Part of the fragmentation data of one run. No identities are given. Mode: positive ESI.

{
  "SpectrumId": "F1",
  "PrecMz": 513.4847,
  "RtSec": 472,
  "productMz": [109.0617, 181.0546, 197.0507, 209.0556, 227.1820, 255.2117, 256.2153, 267.1001, 283.2465, 284.2522],
  "height": [27, 30, 28, 28, 27, 999, 270, 40, 620, 88]
}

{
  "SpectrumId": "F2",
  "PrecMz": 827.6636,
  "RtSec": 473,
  "productMz": [165.0835, 166.0655, 197.0530, 283.2458, 284.2484, 311.1288, 535.4677, 825.4688, 825.6674, 827.6634],
  "height": [9, 6, 6, 38, 29, 7, 6, 8, 6, 999]
}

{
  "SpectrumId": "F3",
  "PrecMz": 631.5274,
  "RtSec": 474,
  "productMz": [123.0034, 137.0218, 269.2286, 270.2321, 283.2454, 297.2630, 311.2788, 329.1406, 629.5105, 631.5288],
  "height": [18, 14, 323, 60, 54, 48, 11, 18, 21, 999]
}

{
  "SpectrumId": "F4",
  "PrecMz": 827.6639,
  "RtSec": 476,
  "productMz": [123.0069, 165.0826, 283.2449, 284.2502, 285.2556, 824.6972, 825.4628, 825.5610, 825.6635, 827.6631],
  "height": [7, 7, 31, 23, 6, 8, 7, 8, 8, 999]
}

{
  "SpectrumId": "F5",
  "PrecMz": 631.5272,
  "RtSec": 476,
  "productMz": [269.2284, 270.2321, 283.2453, 297.2629, 298.2659, 631.5270],
  "height": [999, 178, 69, 127, 21, 986]
}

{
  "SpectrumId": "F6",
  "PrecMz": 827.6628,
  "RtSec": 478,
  "productMz": [165.0849, 209.0551, 283.2409, 329.1383, 439.2202, 823.7034, 825.4770, 825.6069, 825.6675, 827.6633],
  "height": [85, 31, 44, 36, 30, 44, 93, 50, 46, 999]
}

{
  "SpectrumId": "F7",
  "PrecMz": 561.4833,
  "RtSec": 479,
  "productMz": [179.0392, 181.0562, 209.0509, 251.1023, 310.2950, 559.2354, 559.3819, 559.4395, 559.5161, 561.4843],
  "height": [32, 42, 44, 66, 49, 41, 56, 34, 129, 999]
}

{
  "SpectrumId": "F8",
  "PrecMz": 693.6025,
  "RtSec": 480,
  "productMz": [217.0800, 283.2437, 311.2781, 323.1309, 369.2859, 397.1704, 661.5681, 690.5717, 691.5835, 693.6028],
  "height": [11, 13, 10, 12, 16, 10, 11, 34, 37, 999]
}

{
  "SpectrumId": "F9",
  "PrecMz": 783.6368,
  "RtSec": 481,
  "productMz": [118.0839, 122.0589, 283.2475, 284.2477, 285.2546, 781.6439, 783.6367],
  "height": [6, 39, 10, 16, 6, 6, 999]
}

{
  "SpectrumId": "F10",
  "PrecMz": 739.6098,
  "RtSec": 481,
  "productMz": [123.0041, 181.0534, 197.0522, 285.2525, 323.1331, 736.6337, 737.3957, 737.4368, 737.6276, 739.6091],
  "height": [21, 10, 8, 10, 9, 14, 9, 9, 243, 999]
}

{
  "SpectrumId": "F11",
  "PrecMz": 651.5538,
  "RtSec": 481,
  "productMz": [193.0556, 199.0672, 237.0869, 296.2791, 593.5097, 648.5662, 649.3605, 649.4510, 649.5421, 651.5543],
  "height": [12, 15, 29, 22, 20, 14, 14, 38, 234, 999]
}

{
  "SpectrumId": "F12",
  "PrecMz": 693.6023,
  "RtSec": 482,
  "productMz": [179.0382, 197.0512, 223.0694, 267.1003, 283.2454, 311.2786, 661.5717, 690.5738, 691.5750, 693.6021],
  "height": [14, 14, 11, 10, 18, 15, 20, 24, 23, 999]
}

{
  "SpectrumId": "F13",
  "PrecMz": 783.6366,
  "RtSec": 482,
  "productMz": [122.0587, 283.2465, 284.2511, 783.6368],
  "height": [26, 14, 15, 999]
}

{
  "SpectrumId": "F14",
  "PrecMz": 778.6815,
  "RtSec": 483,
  "productMz": [255.2125, 283.2455, 284.2485, 285.2555, 311.2785, 312.2806, 778.6791],
  "height": [95, 999, 185, 31, 133, 26, 90]
}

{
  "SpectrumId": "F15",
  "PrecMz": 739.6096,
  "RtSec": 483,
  "productMz": [80.0040, 137.0232, 197.0512, 284.2480, 495.2644, 663.4551, 736.6273, 737.5349, 737.6266, 739.6091],
  "height": [18, 12, 10, 9, 15, 9, 15, 15, 180, 999]
}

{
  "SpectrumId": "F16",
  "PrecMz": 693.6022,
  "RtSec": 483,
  "productMz": [123.0037, 283.2439, 293.1155, 327.1977, 661.5828, 663.4490, 690.5734, 691.4952, 691.5828, 693.6030],
  "height": [16, 23, 9, 11, 15, 9, 18, 13, 47, 999]
}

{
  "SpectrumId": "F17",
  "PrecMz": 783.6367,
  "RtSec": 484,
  "productMz": [122.0589, 124.0497, 283.2447, 284.2499, 781.6047, 783.6365],
  "height": [52, 8, 11, 11, 5, 999]
}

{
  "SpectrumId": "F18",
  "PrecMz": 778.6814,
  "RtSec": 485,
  "productMz": [255.2108, 283.2454, 284.2504, 285.2563, 311.2784, 312.2835, 775.6415, 778.6790],
  "height": [169, 999, 220, 40, 157, 29, 24, 60]
}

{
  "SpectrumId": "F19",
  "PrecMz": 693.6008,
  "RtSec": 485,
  "productMz": [137.0220, 193.0590, 237.0863, 251.1402, 283.2473, 419.1939, 690.5792, 691.4941, 691.5776, 693.6025],
  "height": [15, 16, 22, 14, 18, 17, 46, 14, 65, 999]
}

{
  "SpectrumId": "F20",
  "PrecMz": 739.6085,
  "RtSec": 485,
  "productMz": [123.0045, 181.0544, 322.2939, 495.2644, 551.3325, 736.6149, 737.4015, 737.4872, 737.5994, 739.6111],
  "height": [41, 29, 27, 44, 35, 48, 37, 28, 350, 999]
}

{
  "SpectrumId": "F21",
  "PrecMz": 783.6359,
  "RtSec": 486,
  "productMz": [118.0833, 122.0588, 123.0584, 124.0476, 137.0230, 251.1059, 283.2482, 781.4321, 781.6194, 783.6359],
  "height": [14, 187, 17, 21, 13, 8, 14, 24, 16, 999]
}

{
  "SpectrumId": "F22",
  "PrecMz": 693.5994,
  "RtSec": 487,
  "productMz": [197.0501, 209.0526, 211.0688, 283.2442, 284.2511, 607.5289, 608.5217, 690.5668, 691.5792, 693.6012],
  "height": [45, 34, 31, 66, 36, 35, 35, 73, 105, 999]
}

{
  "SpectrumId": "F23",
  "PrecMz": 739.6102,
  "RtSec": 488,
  "productMz": [123.0045, 323.1288, 381.1867, 495.2641, 607.3917, 736.6155, 737.4102, 737.5884, 737.6192, 739.6087],
  "height": [12, 8, 9, 8, 8, 11, 17, 26, 24, 999]
}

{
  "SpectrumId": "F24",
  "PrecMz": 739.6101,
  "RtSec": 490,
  "productMz": [283.2447, 284.2486, 739.6097],
  "height": [8, 10, 999]
}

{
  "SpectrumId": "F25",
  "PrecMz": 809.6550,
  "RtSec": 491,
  "productMz": [123.0077, 144.0138, 197.0472, 369.1808, 385.1737, 437.2051, 806.1171, 807.6039, 807.6724, 809.6549],
  "height": [17, 26, 18, 18, 22, 22, 18, 28, 174, 999]
}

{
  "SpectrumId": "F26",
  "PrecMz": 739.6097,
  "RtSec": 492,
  "productMz": [284.2483, 739.6098],
  "height": [6, 999]
}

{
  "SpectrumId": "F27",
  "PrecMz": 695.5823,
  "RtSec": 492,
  "productMz": [693.4897, 693.5988, 695.5826],
  "height": [5, 20, 999]
}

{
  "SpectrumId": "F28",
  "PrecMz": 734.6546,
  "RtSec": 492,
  "productMz": [255.2131, 283.2458, 284.2500, 285.2552, 311.2792, 312.2805, 734.6581],
  "height": [79, 999, 185, 22, 93, 26, 32]
}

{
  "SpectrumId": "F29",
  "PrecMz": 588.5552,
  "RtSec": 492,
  "productMz": [123.0044, 269.2289, 270.2336, 271.2332, 283.2456, 297.2619, 311.1324, 343.1559, 588.5548],
  "height": [30, 999, 207, 31, 61, 113, 20, 27, 37]
}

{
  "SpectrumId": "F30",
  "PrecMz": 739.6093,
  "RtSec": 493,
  "productMz": [283.2457, 739.6092],
  "height": [5, 999]
}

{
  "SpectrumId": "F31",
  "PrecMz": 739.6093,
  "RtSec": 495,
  "productMz": [283.2436, 284.2485, 739.6095],
  "height": [6, 6, 999]
}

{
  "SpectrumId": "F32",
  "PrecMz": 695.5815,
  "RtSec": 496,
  "productMz": [197.0508, 283.0955, 283.2415, 284.2473, 291.1403, 692.5823, 693.3798, 693.4845, 693.5816, 695.5814],
  "height": [16, 12, 8, 9, 8, 8, 13, 17, 98, 999]
}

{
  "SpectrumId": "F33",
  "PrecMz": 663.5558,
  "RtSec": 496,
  "productMz": [439.1958, 495.2591, 496.2650, 551.3266, 552.3303, 607.3930, 661.3558, 661.4904, 661.5776, 663.5552],
  "height": [31, 117, 35, 52, 23, 17, 22, 16, 66, 999]
}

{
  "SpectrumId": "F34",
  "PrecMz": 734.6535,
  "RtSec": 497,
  "productMz": [255.2102, 283.2458, 284.2484, 285.2532, 311.2794, 312.2819, 495.2622, 731.5472, 731.5921, 732.6316],
  "height": [176, 999, 216, 45, 75, 53, 44, 46, 53, 82]
}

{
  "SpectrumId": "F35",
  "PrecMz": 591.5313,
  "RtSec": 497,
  "productMz": [118.0822, 123.0426, 235.1084, 269.2303, 311.1288, 588.5078, 589.3147, 589.4247, 589.5139, 591.5304],
  "height": [8, 7, 8, 14, 8, 10, 12, 28, 16, 999]
}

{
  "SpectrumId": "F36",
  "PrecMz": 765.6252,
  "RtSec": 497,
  "productMz": [102.0860, 197.0547, 282.2361, 309.2650, 310.2736, 337.2966, 338.3016, 499.3556, 763.6481, 765.6262],
  "height": [30, 7, 7, 7, 8, 37, 13, 17, 35, 999]
}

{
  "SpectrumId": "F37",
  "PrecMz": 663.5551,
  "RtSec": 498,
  "productMz": [439.1954, 495.2604, 496.2650, 551.3256, 552.3312, 607.3906, 661.3497, 661.4876, 661.5734, 663.5543],
  "height": [36, 128, 40, 82, 44, 32, 31, 28, 144, 999]
}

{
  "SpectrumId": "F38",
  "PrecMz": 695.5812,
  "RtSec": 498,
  "productMz": [123.0031, 197.0537, 693.6026, 695.5814],
  "height": [7, 5, 106, 999]
}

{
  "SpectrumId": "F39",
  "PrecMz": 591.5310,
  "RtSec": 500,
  "productMz": [123.0046, 197.0528, 211.0684, 237.0863, 255.0925, 588.5453, 589.3005, 589.3767, 589.4277, 591.5309],
  "height": [14, 13, 9, 11, 8, 9, 11, 10, 32, 999]
}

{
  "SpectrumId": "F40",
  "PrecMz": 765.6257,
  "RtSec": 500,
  "productMz": [102.0865, 255.1079, 310.2698, 337.1454, 337.2964, 338.2979, 499.3540, 762.6209, 763.6422, 765.6241],
  "height": [55, 8, 6, 8, 29, 15, 24, 6, 62, 999]
}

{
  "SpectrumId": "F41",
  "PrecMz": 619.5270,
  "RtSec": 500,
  "productMz": [393.9600, 413.9684, 475.9854, 477.9816, 540.0020, 558.0146, 617.3300, 617.4619, 617.5519, 619.5269],
  "height": [79, 52, 50, 77, 187, 64, 38, 44, 55, 999]
}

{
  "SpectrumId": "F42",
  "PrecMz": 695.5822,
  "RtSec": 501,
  "productMz": [693.6034, 695.5820],
  "height": [32, 999]
}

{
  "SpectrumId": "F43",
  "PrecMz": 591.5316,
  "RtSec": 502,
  "productMz": [123.0038, 137.0247, 237.0874, 310.2964, 588.5515, 589.3153, 589.3721, 589.4249, 589.5172, 591.5322],
  "height": [14, 15, 12, 13, 19, 12, 18, 72, 14, 999]
}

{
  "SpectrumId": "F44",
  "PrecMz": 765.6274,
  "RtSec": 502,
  "productMz": [102.0874, 103.0907, 283.2499, 325.1460, 329.1448, 385.1754, 685.4404, 762.6129, 763.6431, 765.6265],
  "height": [117, 18, 31, 17, 16, 16, 16, 14, 151, 999]
}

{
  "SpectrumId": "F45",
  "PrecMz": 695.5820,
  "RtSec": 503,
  "productMz": [693.6035, 695.5819],
  "height": [16, 999]
}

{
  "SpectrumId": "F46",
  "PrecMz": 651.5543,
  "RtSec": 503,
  "productMz": [649.5330, 649.5709, 651.5538],
  "height": [6, 10, 999]
}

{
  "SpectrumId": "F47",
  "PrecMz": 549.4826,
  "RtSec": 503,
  "productMz": [179.0384, 209.0498, 237.0827, 267.1021, 295.1365, 309.1512, 546.4025, 547.3109, 547.3861, 549.4843],
  "height": [20, 25, 30, 24, 36, 22, 33, 27, 33, 999]
}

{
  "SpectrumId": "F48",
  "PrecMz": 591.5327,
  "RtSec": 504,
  "productMz": [123.0046, 223.0734, 255.0979, 283.0935, 588.4938, 588.5448, 589.3124, 589.4273, 589.5094, 591.5324],
  "height": [48, 25, 38, 29, 25, 62, 46, 83, 86, 999]
}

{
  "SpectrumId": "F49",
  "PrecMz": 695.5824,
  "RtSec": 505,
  "productMz": [693.6031, 695.5822],
  "height": [21, 999]
}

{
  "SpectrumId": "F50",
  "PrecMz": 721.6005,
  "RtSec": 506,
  "productMz": [495.2614, 551.3253, 552.3273, 607.3916, 608.3927, 663.4547, 664.4560, 685.4365, 719.6181, 721.5984],
  "height": [49, 75, 27, 68, 30, 32, 15, 112, 155, 999]
}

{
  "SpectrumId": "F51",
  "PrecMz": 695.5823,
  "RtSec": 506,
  "productMz": [693.6027, 695.5823],
  "height": [55, 999]
}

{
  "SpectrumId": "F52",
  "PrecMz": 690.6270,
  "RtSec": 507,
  "productMz": [255.2119, 256.2149, 283.2458, 284.2495, 285.2543, 311.2799, 312.2840, 325.2949, 687.4489],
  "height": [124, 27, 999, 197, 24, 86, 25, 26, 34]
}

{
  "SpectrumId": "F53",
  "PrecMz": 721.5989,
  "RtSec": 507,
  "productMz": [455.3285, 495.2598, 551.3246, 552.3295, 607.3885, 608.3990, 663.4545, 685.4385, 719.6187, 721.5992],
  "height": [13, 33, 31, 12, 33, 11, 17, 63, 87, 999]
}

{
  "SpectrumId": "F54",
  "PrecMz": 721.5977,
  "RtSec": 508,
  "productMz": [337.2968, 455.3272, 495.2600, 551.3294, 607.3896, 608.3978, 663.4510, 685.4357, 719.6180, 721.5984],
  "height": [12, 17, 23, 27, 27, 7, 10, 48, 54, 999]
}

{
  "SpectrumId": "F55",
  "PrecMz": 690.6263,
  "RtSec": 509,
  "productMz": [137.0226, 255.2135, 283.2450, 284.2470, 311.2791, 325.2932, 353.3264, 687.4481, 687.5875, 688.4559],
  "height": [46, 100, 999, 99, 98, 89, 46, 160, 51, 54]
}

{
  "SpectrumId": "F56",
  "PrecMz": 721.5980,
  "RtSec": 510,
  "productMz": [337.2950, 439.1939, 455.3294, 495.2623, 551.3270, 607.3877, 663.4587, 685.4350, 719.6187, 721.5985],
  "height": [15, 7, 24, 21, 22, 16, 9, 39, 33, 999]
}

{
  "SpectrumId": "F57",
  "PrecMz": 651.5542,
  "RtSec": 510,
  "productMz": [183.0338, 195.0734, 237.0879, 284.2478, 296.2800, 381.1742, 649.4344, 649.4971, 649.5752, 651.5541],
  "height": [7, 6, 7, 6, 17, 6, 8, 7, 232, 999]
}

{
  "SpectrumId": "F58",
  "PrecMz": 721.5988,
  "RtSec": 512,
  "productMz": [337.2990, 455.3275, 495.2598, 496.2649, 551.3273, 607.3941, 663.4538, 685.4396, 719.6154, 721.5988],
  "height": [17, 42, 25, 12, 19, 19, 16, 45, 34, 999]
}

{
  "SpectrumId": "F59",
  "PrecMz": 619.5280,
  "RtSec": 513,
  "productMz": [393.9631, 413.9658, 415.9632, 455.9806, 475.9905, 477.9845, 540.0026, 558.0152, 617.5150, 619.5273],
  "height": [17, 29, 21, 26, 27, 41, 118, 31, 17, 999]
}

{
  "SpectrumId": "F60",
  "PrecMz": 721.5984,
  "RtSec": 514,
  "productMz": [495.2617, 549.4812, 551.3270, 552.3296, 607.3916, 608.3938, 663.4540, 685.4346, 719.6143, 721.5995],
  "height": [66, 22, 61, 30, 64, 18, 58, 112, 49, 999]
}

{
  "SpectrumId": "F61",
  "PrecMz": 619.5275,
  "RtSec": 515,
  "productMz": [329.1426, 393.9609, 455.9750, 475.9913, 477.9876, 540.0030, 558.0154, 617.3280, 617.5439, 619.5278],
  "height": [25, 51, 30, 39, 64, 151, 70, 23, 31, 999]
}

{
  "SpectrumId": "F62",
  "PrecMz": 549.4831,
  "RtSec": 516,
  "productMz": [81.0234, 123.0043, 123.0451, 179.0381, 211.0707, 221.0919, 323.1331, 547.3453, 547.3939, 549.4837],
  "height": [27, 40, 30, 29, 26, 36, 29, 27, 37, 999]
}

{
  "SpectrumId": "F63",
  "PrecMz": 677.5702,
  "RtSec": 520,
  "productMz": [181.0531, 193.0589, 253.0829, 296.2773, 329.1439, 337.0456, 551.3246, 617.5539, 675.5540, 677.5714],
  "height": [17, 14, 11, 13, 10, 10, 10, 10, 27, 999]
}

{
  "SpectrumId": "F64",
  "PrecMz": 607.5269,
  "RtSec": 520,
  "productMz": [102.0869, 123.0035, 525.8922, 577.9299, 579.9263, 580.9269, 605.4412, 605.5136, 605.5487, 607.5272],
  "height": [18, 25, 19, 16, 58, 25, 32, 22, 27, 999]
}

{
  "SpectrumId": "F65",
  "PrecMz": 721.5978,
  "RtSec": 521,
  "productMz": [123.0044, 181.0536, 255.0971, 519.2601, 551.4191, 685.4328, 718.6053, 719.4017, 719.6107, 721.5995],
  "height": [27, 27, 30, 34, 29, 236, 35, 35, 79, 999]
}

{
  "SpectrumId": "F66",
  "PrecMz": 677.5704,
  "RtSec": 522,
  "productMz": [142.9049, 255.0928, 322.2960, 323.2953, 325.1096, 355.0678, 565.1198, 607.3977, 675.5425, 677.5701],
  "height": [7, 7, 12, 8, 8, 13, 13, 11, 8, 999]
}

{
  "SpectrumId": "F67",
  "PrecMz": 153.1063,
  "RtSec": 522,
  "productMz": [91.0092, 96.0378, 98.0402, 111.0523, 121.0479, 125.0713, 134.0597, 137.0713, 153.1067],
  "height": [39, 55, 107, 46, 41, 123, 57, 64, 999]
}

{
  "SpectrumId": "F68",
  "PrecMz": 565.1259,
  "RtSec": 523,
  "productMz": [257.9717, 258.9806, 318.9060, 331.9147, 436.9637, 437.9702, 438.9605, 469.9602, 563.1096, 565.1248],
  "height": [8, 10, 9, 9, 79, 43, 12, 7, 27, 999]
}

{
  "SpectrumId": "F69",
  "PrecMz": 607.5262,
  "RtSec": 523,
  "productMz": [436.9627, 551.1080, 552.1121, 565.1252, 566.1273, 567.1265, 568.1289, 583.1418, 605.4240, 607.5272],
  "height": [23, 74, 32, 659, 173, 81, 20, 18, 25, 999]
}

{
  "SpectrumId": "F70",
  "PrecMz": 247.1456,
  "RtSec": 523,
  "productMz": [80.9028, 83.0133, 107.0178, 124.0490, 125.0523, 148.0533, 149.0573, 165.0799],
  "height": [54, 52, 77, 999, 46, 268, 42, 103]
}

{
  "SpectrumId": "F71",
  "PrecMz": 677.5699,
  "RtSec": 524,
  "productMz": [322.2929, 324.3096, 409.1372, 551.1113, 565.1291, 566.1292, 593.1576, 635.2086, 675.5566, 677.5705],
  "height": [32, 19, 14, 16, 74, 31, 25, 27, 17, 999]
}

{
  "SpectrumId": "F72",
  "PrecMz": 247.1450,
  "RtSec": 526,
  "productMz": [80.9007, 82.8986, 83.0179, 107.0205, 124.0499, 125.0523, 148.0540, 164.8904, 165.0815, 189.0877],
  "height": [40, 38, 22, 160, 999, 39, 145, 34, 64, 32]
}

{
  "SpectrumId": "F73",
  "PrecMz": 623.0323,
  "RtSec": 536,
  "productMz": [393.9591, 413.9690, 415.9617, 455.9818, 475.9886, 477.9810, 540.0019, 541.0051, 558.0135, 623.0318],
  "height": [156, 151, 124, 128, 240, 321, 932, 113, 304, 999]
}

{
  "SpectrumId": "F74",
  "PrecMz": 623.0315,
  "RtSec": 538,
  "productMz": [331.9386, 393.9613, 415.9639, 455.9815, 475.9861, 477.9842, 540.0023, 541.0070, 558.0142, 623.0323],
  "height": [120, 161, 110, 187, 175, 360, 828, 107, 269, 999]
}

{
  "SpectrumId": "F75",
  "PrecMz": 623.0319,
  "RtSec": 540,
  "productMz": [393.9609, 413.9667, 415.9656, 455.9813, 475.9872, 477.9823, 540.0035, 541.0082, 558.0150, 623.0325],
  "height": [151, 95, 102, 145, 184, 303, 785, 86, 304, 999]
}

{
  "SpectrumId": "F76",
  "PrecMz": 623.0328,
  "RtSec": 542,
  "productMz": [393.9608, 413.9660, 415.9637, 455.9814, 475.9872, 477.9823, 540.0028, 541.0063, 558.0146, 623.0320],
  "height": [176, 91, 110, 123, 174, 305, 842, 99, 275, 999]
}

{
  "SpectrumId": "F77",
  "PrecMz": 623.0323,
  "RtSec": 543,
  "productMz": [393.9623, 413.9694, 415.9649, 455.9809, 475.9879, 477.9837, 540.0032, 541.0071, 558.0138, 623.0314],
  "height": [214, 137, 114, 188, 184, 333, 963, 127, 306, 999]
}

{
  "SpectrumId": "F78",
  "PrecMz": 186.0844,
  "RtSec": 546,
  "productMz": [82.0192, 83.0027, 116.9339, 118.9265, 118.9776, 136.9984, 140.9789, 145.9855, 163.9993, 186.0840],
  "height": [298, 49, 164, 69, 58, 61, 267, 61, 170, 999]
}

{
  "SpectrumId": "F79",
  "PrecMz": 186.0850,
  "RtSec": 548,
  "productMz": [82.0196, 116.9321, 118.9297, 118.9809, 120.9696, 122.9663, 136.9935, 140.9795, 163.9991, 186.0844],
  "height": [294, 150, 83, 100, 74, 78, 164, 505, 188, 999]
}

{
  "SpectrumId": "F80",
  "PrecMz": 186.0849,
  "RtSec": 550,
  "productMz": [82.0191, 96.9657, 116.9328, 138.0554, 138.9840, 140.9787, 145.9853, 158.9920, 163.9997, 186.0844],
  "height": [146, 66, 89, 68, 67, 386, 58, 63, 230, 999]
}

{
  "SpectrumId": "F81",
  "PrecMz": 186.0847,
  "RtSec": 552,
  "productMz": [82.0190, 110.0582, 116.9328, 122.9663, 138.9836, 139.9962, 140.9785, 145.9866, 163.9988, 186.0844],
  "height": [186, 52, 61, 82, 85, 62, 322, 89, 179, 999]
}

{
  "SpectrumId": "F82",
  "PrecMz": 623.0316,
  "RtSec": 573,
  "productMz": [331.9395, 393.9598, 413.9675, 415.9635, 455.9811, 475.9873, 477.9823, 540.0021, 558.0134, 623.0312],
  "height": [111, 211, 125, 117, 158, 193, 351, 869, 312, 999]
}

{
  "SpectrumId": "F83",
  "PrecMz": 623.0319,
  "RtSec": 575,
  "productMz": [393.9602, 413.9675, 415.9629, 455.9806, 475.9883, 477.9833, 540.0024, 541.0049, 558.0138, 623.0315],
  "height": [205, 145, 114, 191, 189, 362, 957, 111, 325, 999]
}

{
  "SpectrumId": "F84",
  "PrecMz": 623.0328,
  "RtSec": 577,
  "productMz": [331.9394, 393.9604, 413.9689, 415.9637, 455.9809, 475.9873, 477.9840, 540.0025, 558.0144, 623.0323],
  "height": [104, 176, 122, 116, 156, 203, 348, 908, 293, 999]
}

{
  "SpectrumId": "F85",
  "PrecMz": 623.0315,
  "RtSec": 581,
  "productMz": [393.9612, 413.9686, 415.9639, 455.9808, 475.9876, 477.9844, 540.0033, 541.0065, 558.0146, 623.0316],
  "height": [171, 128, 120, 155, 200, 302, 853, 97, 278, 999]
}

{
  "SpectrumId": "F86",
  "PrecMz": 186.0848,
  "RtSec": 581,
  "productMz": [82.0190, 96.9650, 100.0347, 120.9694, 138.0552, 138.9841, 140.9785, 162.9859, 181.0002, 186.0851],
  "height": [263, 59, 52, 105, 50, 380, 79, 128, 153, 999]
}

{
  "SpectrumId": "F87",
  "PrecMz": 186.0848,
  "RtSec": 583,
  "productMz": [82.0189, 83.0039, 96.9649, 100.0337, 100.9751, 120.9700, 138.9836, 140.9798, 180.9999, 186.0848],
  "height": [256, 63, 58, 47, 55, 185, 407, 92, 187, 999]
}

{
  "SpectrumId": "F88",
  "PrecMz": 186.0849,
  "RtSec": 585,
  "productMz": [82.0196, 100.0340, 118.9294, 120.9702, 138.9829, 140.9799, 162.9875, 164.0000, 181.0005, 186.0849],
  "height": [163, 32, 34, 132, 243, 81, 88, 48, 117, 999]
}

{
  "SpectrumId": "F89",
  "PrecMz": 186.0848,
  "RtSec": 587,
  "productMz": [82.0195, 83.0034, 96.9660, 100.0348, 120.9693, 138.9833, 140.9797, 162.9866, 180.9999, 186.0848],
  "height": [225, 39, 46, 74, 118, 347, 68, 66, 164, 999]
}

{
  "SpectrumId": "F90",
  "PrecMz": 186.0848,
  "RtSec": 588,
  "productMz": [82.0191, 83.0033, 83.0239, 100.0334, 120.9699, 138.9833, 140.9796, 162.9863, 180.9997, 186.0847],
  "height": [232, 57, 37, 69, 115, 326, 54, 73, 147, 999]
}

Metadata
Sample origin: Pseudo-nitzschia multistriata
Acquired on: impact HD
Run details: extract: methanol; C18 solid phase extraction; material: culture supernatant (exometabolome)
Project: Pseudo-nitzschia multistriata
Accession: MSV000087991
